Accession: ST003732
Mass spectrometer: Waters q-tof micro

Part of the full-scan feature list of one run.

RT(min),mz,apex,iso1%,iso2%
3.53,827.533,2.2e3,-,-
3.53,812.522,8.3e3,51,19
3.53,681.509,4.3e3,19,-
3.53,768.476,3.7e3,-,-
3.54,868.525,5.3e3,-,-
3.54,920.537,1.8e3,-,-
3.54,736.561,1.6e3,42,-
3.55,869.530,3.1e3,-,-
3.56,818.511,1.8e3,-,-
3.56,764.550,3.2e3,-,-
3.56,838.543,2.6e3,-,-
3.56,743.532,2.5e3,-,-
3.56,717.528,1.8e3,-,-
3.57,742.539,5.9e3,-,-
3.57,794.492,4.7e3,-,-
3.57,792.491,3.7e3,-,-
3.57,734.572,1.7e3,-,-
3.57,791.527,1.8e3,-,-
3.58,762.507,1.2e4,46,13
3.58,776.520,1.1e4,47,17
3.58,739.514,5.7e3,46,-
3.58,854.561,2.6e3,-,-
3.58,793.498,1.9e3,-,-
3.58,784.490,1.4e3,-,-
3.58,650.511,8.2e3,-,-
3.58,549.487,7.4e3,39,-
3.58,881.514,5.0e3,-,-
3.58,531.407,1.5e3,-,-
3.59,809.515,1.9e3,-,-
3.59,876.559,1.2e4,49,68
3.59,184.074,7.5e3,-,-
3.59,783.554,2.7e3,-,-
3.59,906.595,2.4e3,-,-
3.59,714.536,1.9e3,-,-
3.59,762.586,1.8e3,-,-
3.60,768.550,5.3e3,47,-
3.60,837.534,2.0e3,-,-
3.60,734.562,1.8e3,-,-
3.60,860.609,1.7e3,-,-
3.60,895.532,1.4e3,-,-
